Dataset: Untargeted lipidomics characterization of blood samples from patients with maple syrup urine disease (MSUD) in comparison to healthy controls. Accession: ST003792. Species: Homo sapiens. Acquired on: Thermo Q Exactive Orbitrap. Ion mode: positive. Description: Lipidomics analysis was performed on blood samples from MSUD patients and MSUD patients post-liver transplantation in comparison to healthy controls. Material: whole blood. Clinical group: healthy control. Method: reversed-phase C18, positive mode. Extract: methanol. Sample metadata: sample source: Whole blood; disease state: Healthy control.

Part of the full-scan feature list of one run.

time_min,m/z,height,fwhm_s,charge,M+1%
0.69,391.2465,1.3e4,10,-,-
0.69,142.0715,1.3e4,18,-,-
0.71,244.1031,8.2e4,69,-,-
0.71,206.0776,7.9e4,52,-,-
0.71,185.0822,6.2e4,94,-,-
0.71,384.2744,5.3e4,14,-,-
0.71,333.2424,3.2e4,7,-,-
0.71,351.2531,2.6e4,18,-,-
0.71,528.3090,1.8e4,18,-,-
0.71,193.1225,1.7e4,50,-,-
0.71,307.2267,1.5e4,20,-,-
0.71,330.2641,1.3e4,18,-,-
0.73,335.1985,2.9e4,10,-,-
0.73,366.2405,2.3e4,5,-,-
0.73,386.2900,2.0e4,16,-,-
0.73,246.1008,1.7e4,29,-,-
0.73,229.0473,1.5e4,14,-,-
0.75,396.3108,2.8e4,10,-,-
0.78,297.2425,9.0e4,9,1,22
0.78,570.2828,4.4e4,9,1,40
0.78,183.1381,2.7e4,8,-,-
0.78,359.2217,1.5e4,7,-,-
0.78,249.1851,1.4e4,12,-,-
0.78,203.0766,1.3e4,17,-,-
0.80,546.2829,2.5e5,9,1,30
0.80,462.2979,4.7e4,14,-,-
0.80,484.2544,4.5e4,7,-,-
0.80,298.1874,2.5e4,17,-,-
0.80,1032.3674,2.2e4,5,-,-
0.80,361.2738,2.2e4,6,-,-
0.80,263.2370,2.1e4,43,-,-
0.80,389.0952,1.8e4,5,-,-
0.80,752.1100,1.7e4,10,-,-
0.80,352.3211,1.7e4,43,-,-
0.80,714.1888,1.4e4,10,-,-
0.80,298.2742,1.3e4,8,-,-
0.82,563.2656,9.8e4,6,1,36
0.82,373.1211,2.3e4,7,-,-
0.82,736.1358,1.9e4,16,-,-
0.84,614.1821,1.7e5,22,1,36
0.84,714.1540,1.2e5,16,1,48
0.84,657.2034,1.2e5,22,1,45
0.84,698.1801,7.5e4,35,1,42
0.84,1231.3473,5.3e4,12,1,68
0.84,455.2542,2.3e4,6,-,-
0.84,416.2677,2.3e4,5,-,-
0.84,1250.3595,2.0e4,10,-,-
0.84,435.1572,1.8e4,9,-,-
0.84,1249.3579,1.5e4,13,-,-
0.84,144.9823,1.5e4,35,-,-
0.86,304.2999,6.3e4,10,1,25
0.86,423.1568,3.6e4,6,-,-
0.86,522.2385,3.6e4,6,-,-
0.86,621.3034,3.6e4,5,-,-
0.86,460.2941,3.2e4,5,-,-
0.86,603.2932,2.9e4,5,-,-
0.86,251.1276,2.4e4,35,-,-
0.86,463.2126,2.2e4,5,-,-
0.86,675.2426,2.2e4,27,-,-
0.86,638.3301,2.1e4,6,-,-
0.86,449.1489,2.1e4,5,-,-
0.86,492.2640,1.6e4,5,-,-
0.86,405.1596,1.4e4,5,-,-
0.86,424.3635,1.1e4,5,-,-
0.88,227.2232,8.9e4,83,-,-
0.88,522.2830,2.8e4,9,-,-
0.88,496.3040,1.7e4,5,-,-
0.88,200.1647,1.0e4,13,-,-
0.88,313.2371,9.9e3,7,-,-
0.91,422.3266,1.8e5,7,1,25
0.91,230.2480,8.7e4,9,1,16
0.91,647.4586,9.9e3,7,-,-
0.91,258.2066,9.6e3,13,-,-
0.93,420.3191,1.3e4,22,-,-
0.95,202.0925,8.7e4,95,-,-
0.95,182.1905,1.3e4,8,-,-
0.95,327.2528,1.3e4,13,-,-
0.95,364.2696,1.2e4,21,-,-
0.97,264.2687,2.7e5,7,1,19
0.97,362.2456,1.0e5,7,-,-
0.97,548.2989,4.1e4,8,-,-
0.97,254.2480,3.0e4,8,-,-
0.97,337.2738,2.9e4,9,-,-
0.97,242.1237,2.2e4,51,-,-
0.97,272.2583,2.2e4,39,-,-
0.97,459.2510,1.9e4,5,-,-
0.97,440.1943,1.4e4,5,-,-
0.97,538.1632,1.4e4,13,-,-
0.97,151.1119,1.3e4,16,-,-
0.97,200.1133,1.3e4,8,-,-
0.97,137.1075,1.1e4,16,-,-
0.97,129.1025,1.1e4,16,-,-
0.97,465.3578,1.0e4,12,-,-
0.99,518.3246,1.7e5,7,1,33
0.99,542.3248,9.3e4,7,1,30
0.99,402.2383,8.2e4,8,-,-
0.99,418.2121,7.1e4,7,-,-
0.99,299.2582,6.8e4,10,1,25
0.99,506.2649,6.7e4,5,-,-
0.99,341.3053,5.3e4,10,-,-
0.99,478.3220,4.5e4,7,-,-
0.99,490.2904,3.8e4,4,-,-
0.99,321.2412,1.6e4,26,-,-
0.99,282.2793,1.6e4,7,-,-
0.99,152.0707,1.5e4,46,-,-
0.99,315.1227,1.3e4,18,-,-
0.99,165.0912,1.3e4,26,-,-
0.99,315.1785,1.2e4,16,-,-
0.99,625.2375,1.2e4,14,-,-
0.99,225.1851,1.1e4,13,-,-
0.99,763.3029,1.1e4,17,-,-
0.99,202.1439,1.1e4,20,-,-
0.99,173.0923,1.1e4,21,-,-
0.99,354.2858,1.0e4,8,-,-
0.99,287.0892,9.4e3,10,-,-
1.01,480.3091,2.7e4,21,-,-
1.01,572.2991,2.6e4,13,-,-
1.01,433.3317,2.4e4,7,-,-
1.01,316.2848,2.2e4,9,-,-
1.01,337.2137,1.8e4,9,-,-
1.01,314.2691,1.6e4,22,-,-
1.01,385.3470,1.3e4,33,-,-
1.01,169.1225,1.2e4,13,-,-
1.01,773.2741,1.1e4,22,-,-
1.04,344.2798,1.8e5,8,1,18
1.04,309.2425,1.5e5,8,1,23
1.04,426.2617,1.3e5,5,-,-
1.04,365.2091,9.3e4,9,1,18
1.04,574.3525,8.8e4,5,1,31
1.04,277.2164,6.3e4,9,-,-
1.04,291.2320,4.2e4,10,-,-
1.04,387.1368,2.7e4,8,-,-
1.04,221.0872,1.1e4,12,-,-
1.04,700.2542,1.1e4,10,-,-
1.06,397.2012,4.7e4,7,-,-
1.06,476.2773,4.5e4,10,-,-
1.06,832.2400,1.2e4,17,-,-
1.06,140.0020,1.2e4,27,-,-
1.06,274.1649,1.2e4,12,-,-
1.06,275.2776,1.0e4,10,-,-
1.06,413.2664,9.9e3,9,-,-
1.06,222.1490,8.9e3,7,-,-
1.08,436.2825,2.9e5,7,1,25
1.08,498.2829,2.8e5,5,1,24
1.08,573.3037,1.4e5,5,-,-
1.08,555.2931,1.2e5,5,-,-
1.08,311.2579,1.3e4,10,-,-
1.08,192.1384,1.3e4,33,-,-
1.08,166.0977,1.2e4,20,-,-
1.08,249.1850,1.0e4,8,-,-
1.10,532.2806,4.1e4,5,-,-
1.10,516.3065,2.7e4,5,-,-
1.10,374.3266,1.7e4,5,-,-
1.12,386.3265,2.4e5,7,1,26
1.12,512.3350,1.6e5,5,-,-
1.12,640.3458,1.2e5,5,-,-
1.12,404.2536,4.3e4,7,-,-
1.12,298.2741,4.2e4,10,-,-
1.12,280.2635,3.0e4,13,-,-
1.12,846.5486,2.9e4,14,1,51
1.12,227.1643,1.3e4,23,-,-
1.15,394.2714,5.6e4,8,-,-
1.15,293.2108,2.6e4,16,-,-
1.17,452.2771,1.8e5,7,-,-
1.17,446.3241,1.1e5,5,-,-
1.17,599.3191,6.5e4,5,-,-
1.17,181.0285,6.2e4,112,-,-
1.17,202.1289,4.8e4,83,-,-
1.17,298.3468,3.6e4,8,-,-
1.17,199.0013,3.5e4,113,-,-
1.17,546.2799,2.7e4,5,-,-
1.17,197.1649,2.0e4,18,-,-
1.17,265.2163,1.8e4,10,-,-
1.17,230.1391,1.8e4,40,-,-
1.17,201.0972,1.6e4,38,-,-
1.17,271.1529,1.4e4,14,-,-
1.17,337.1046,1.4e4,18,-,-
1.17,221.1538,1.4e4,20,-,-
1.17,310.2224,1.4e4,25,-,-
1.17,128.0708,1.3e4,33,-,-
1.19,428.2769,1.1e5,5,-,-
1.19,313.2735,1.0e5,7,-,-
1.19,246.1374,5.9e4,124,-,-
1.19,327.0778,3.0e4,61,-,-
1.19,722.5037,1.9e4,5,-,-
1.19,204.1137,1.6e4,44,-,-
1.19,448.9788,1.6e4,8,-,-
1.19,262.1650,1.5e4,31,-,-
1.19,228.2266,1.3e4,23,-,-
1.21,462.2979,1.1e5,8,1,32
1.21,360.2565,8.6e4,8,-,-
1.21,417.2781,5.9e4,7,-,-
1.21,678.4783,3.1e4,7,-,-
1.21,237.1697,1.4e4,33,-,-
1.21,253.1909,1.4e4,18,-,-
1.21,196.1263,1.3e4,22,-,-
1.23,578.3929,2.3e5,4,-,-
1.23,412.3418,1.4e5,5,1,24
1.23,474.3577,1.2e5,4,-,-
1.23,582.2952,1.1e5,5,1,42
1.23,566.3215,9.8e4,4,-,-
1.23,339.2893,7.1e4,9,-,-
1.23,602.3295,6.6e4,5,-,-
1.23,361.2736,5.7e4,5,-,-
1.23,634.4521,3.9e4,7,-,-
1.23,337.2735,3.6e4,10,-,-
1.23,389.1118,2.1e4,10,-,-
1.23,365.1361,2.0e4,52,-,-
1.23,212.0974,1.8e4,18,-,-
1.23,215.1643,1.5e4,33,-,-
1.23,628.1949,1.5e4,34,-,-
1.25,440.2771,1.6e5,5,-,-
1.25,210.1005,5.2e4,80,-,-
1.25,512.2975,5.1e4,5,-,-
1.25,176.1395,4.9e4,74,-,-
1.25,207.1592,4.8e4,132,-,-
1.25,154.0444,4.4e4,82,-,-
1.25,590.4256,3.4e4,8,-,-
1.25,297.0824,2.7e4,12,-,-
1.25,209.2013,1.7e4,29,-,-
1.25,288.1805,1.6e4,37,-,-
1.25,222.0552,1.4e4,44,-,-
1.25,760.2218,1.4e4,37,-,-
1.25,150.0914,1.2e4,13,-,-
1.28,332.3310,1.5e5,8,1,23
1.28,524.2750,1.2e5,5,-,-
1.28,194.1177,8.7e4,100,-,-
1.28,540.2484,5.8e4,5,-,-
1.28,419.2552,4.6e4,8,-,-
1.28,732.5467,3.9e4,5,-,-
1.28,546.3995,3.5e4,14,-,-
1.28,437.2661,3.5e4,7,-,-
1.28,333.2424,3.4e4,14,-,-
1.28,343.1540,3.0e4,59,-,-
1.28,368.2797,2.7e4,14,-,-
1.28,492.3649,2.5e4,30,-,-
1.28,208.1334,1.6e4,40,-,-
1.28,181.0146,1.6e4,37,-,-
1.28,286.2739,1.5e4,12,-,-
1.28,233.1492,1.4e4,8,-,-
1.28,514.8788,1.4e4,7,-,-
1.28,275.2774,1.3e4,8,-,-
1.30,313.1433,9.1e4,104,1,25
1.30,1165.5964,7.8e4,7,1,65
1.30,500.2747,6.7e4,4,-,-
1.30,242.2842,1.5e4,16,-,-
1.32,267.1719,1.2e5,93,-,-
1.32,438.2977,1.1e5,4,-,-
1.32,508.3397,1.0e5,5,-,-
1.32,570.3555,1.0e5,7,1,33
1.32,644.4939,9.3e4,5,-,-
1.32,354.2763,3.5e4,88,-,-
1.32,386.2724,2.9e4,7,-,-
1.32,335.1254,2.6e4,20,-,-
1.32,396.2867,2.1e4,7,-,-
1.32,368.2642,1.8e4,27,-,-
1.32,237.1487,1.5e4,44,-,-
1.32,363.2524,1.5e4,5,-,-
1.34,600.4679,8.7e4,6,-,-
1.34,245.1411,5.7e4,132,-,-
1.34,231.1592,2.4e4,26,-,-
1.34,280.1624,2.4e4,31,-,-
1.34,558.4024,2.0e4,16,-,-
1.34,222.1139,2.0e4,42,-,-
1.34,253.1435,2.0e4,46,-,-
1.34,180.1020,2.0e4,47,-,-
1.34,209.1537,1.8e4,47,-,-
1.34,243.1593,1.7e4,39,-,-
1.34,228.1595,1.7e4,39,-,-
1.34,261.1547,1.6e4,33,-,-
1.34,360.1805,1.5e4,23,-,-
1.34,379.2843,1.4e4,31,-,-
1.36,452.2771,2.0e5,5,1,27
1.36,556.4408,1.0e5,8,-,-
1.36,255.1955,2.2e4,82,-,-
1.38,512.4156,9.8e4,8,1,31
1.38,568.3372,7.7e4,6,-,-
1.38,584.3103,7.2e4,4,-,-
1.38,561.3244,5.8e4,8,-,-
1.38,399.3578,5.6e4,6,-,-
1.38,604.4072,4.6e4,6,-,-
1.41,1111.5077,2.7e5,8,-,-
1.41,184.0733,1.5e5,9,-,-
1.41,468.3890,1.2e5,8,-,-
1.41,478.3298,1.0e5,5,-,-
1.41,281.2948,1.0e5,5,-,-
1.41,650.4022,9.7e4,5,-,-
1.41,258.2790,7.3e4,8,-,-
1.41,834.6139,6.9e4,19,1,46
1.41,146.0812,5.3e4,139,-,-
1.41,311.2945,5.2e4,65,-,-
1.41,369.1247,4.8e4,35,-,-
1.41,399.2505,4.7e4,74,-,-
1.41,685.2031,4.3e4,105,-,-
1.41,635.4126,4.3e4,31,-,-
1.41,723.4636,3.6e4,13,-,-
1.41,514.3760,3.3e4,17,-,-
1.41,143.0553,3.2e4,79,-,-
1.41,878.6402,3.1e4,35,-,-
1.41,139.0866,3.0e4,19,-,-
1.41,698.2546,2.9e4,100,-,-
1.41,268.1752,2.8e4,29,-,-
1.41,624.2358,2.8e4,99,-,-
1.41,293.1958,2.6e4,56,-,-
1.41,181.1335,2.6e4,23,-,-
1.41,470.3502,2.6e4,21,-,-
1.41,241.1797,2.4e4,42,-,-
1.41,155.1067,2.2e4,62,-,-
1.41,537.1660,2.1e4,56,-,-
1.41,170.1733,2.1e4,39,-,-
1.43,300.2894,3.0e5,8,1,16
1.43,282.2788,2.8e5,8,1,20
1.43,415.3205,1.5e5,8,-,-
1.43,580.3604,1.5e5,6,-,-
1.43,830.5522,9.5e4,8,-,-
1.43,790.5881,8.5e4,18,1,51
1.43,269.2474,5.3e4,106,-,-
1.43,828.5366,4.7e4,9,-,-
1.43,424.2816,4.7e4,6,-,-
1.43,262.1499,3.3e4,43,-,-
1.43,611.1849,3.2e4,98,-,-
1.43,403.2326,3.0e4,31,-,-
1.43,1122.6459,2.5e4,6,-,-
1.43,339.3453,2.4e4,66,-,-
1.43,223.1693,2.4e4,79,-,-
1.43,253.1801,1.6e4,60,-,-
1.45,469.3887,2.8e5,6,1,30
1.45,313.2734,2.4e5,10,1,24
1.45,508.3033,2.3e5,6,-,-
1.45,284.3309,2.1e5,8,1,16
1.45,540.3297,2.0e5,6,-,-
1.45,564.2697,2.0e5,5,-,-
1.45,436.2820,1.7e5,5,-,-
1.45,746.5616,1.3e5,14,1,44
1.45,462.2974,1.2e5,4,-,-
1.45,734.2503,1.2e5,8,1,48
1.45,521.4200,1.1e5,6,1,40
1.45,674.2300,1.1e5,13,1,40
1.45,274.2739,8.4e4,106,-,-
1.45,178.1227,3.9e4,126,-,-
1.45,269.2110,3.1e4,116,-,-
1.45,290.2689,2.8e4,59,-,-
1.45,699.2550,2.6e4,23,-,-
1.45,265.1680,2.1e4,25,-,-
1.45,139.9879,2.0e4,52,-,-
1.45,199.1330,1.9e4,69,-,-
1.45,185.1173,1.7e4,60,-,-
1.45,246.2428,1.7e4,42,-,-
1.47,702.5356,1.8e5,14,-,-
1.47,152.0474,1.3e5,83,-,-
1.47,424.3631,8.1e4,14,-,-
1.47,1079.5922,5.8e4,6,1,57
1.47,139.0754,2.6e4,93,-,-
1.47,221.1231,2.6e4,77,-,-
1.47,286.2377,2.3e4,70,-,-
1.47,243.1592,2.0e4,13,-,-
1.49,552.3295,3.1e5,5,-,-
1.49,658.5096,2.4e5,14,1,38
1.49,402.3576,2.2e5,7,1,21
1.49,339.2892,1.8e5,7,-,-
1.49,580.4080,1.7e5,6,-,-
1.49,302.3053,1.6e5,8,-,-
1.49,326.3780,1.0e5,8,-,-
1.49,251.0467,9.2e4,32,-,-
1.49,380.3369,4.9e4,13,-,-
1.49,539.4302,4.9e4,9,-,-
1.49,679.4383,2.9e4,30,-,-
1.49,421.3525,2.4e4,14,-,-
1.51,572.3711,1.3e5,5,-,-
1.51,309.2422,7.9e4,10,-,-
1.51,286.3104,7.1e4,7,-,-
1.51,680.4484,4.7e4,7,-,-
1.51,277.2161,2.9e4,13,-,-
1.51,180.1019,2.0e4,22,-,-
1.51,271.1526,1.8e4,10,-,-
1.53,342.3368,1.0e5,5,-,-
1.53,518.2649,1.0e5,5,-,-
1.53,591.3864,4.0e4,27,-,-
1.53,463.3013,3.5e4,8,-,-
1.53,692.4490,3.5e4,9,-,-
1.53,476.3585,2.6e4,13,-,-
1.53,242.2842,2.5e4,9,-,-
1.53,336.3109,2.3e4,17,-,-
1.53,319.2843,2.3e4,7,-,-
1.53,275.2582,2.1e4,9,-,-
1.53,179.1067,1.7e4,8,-,-
1.53,429.2402,1.5e4,9,-,-
1.56,421.2713,2.4e5,7,-,-
1.56,504.3420,2.1e5,8,-,-
1.56,388.2881,1.7e5,7,1,19
1.56,666.3974,1.3e5,4,-,-
1.56,445.3096,1.2e5,7,-,-
1.56,578.3456,1.1e5,7,-,-
1.56,151.0966,4.6e4,117,-,-
1.56,371.2557,4.5e4,30,-,-
1.56,503.3342,4.3e4,23,-,-
1.56,237.1850,2.4e4,93,-,-
1.56,833.5727,2.2e4,8,-,-
1.56,464.3738,2.1e4,10,-,-
1.56,699.1826,2.0e4,8,-,-
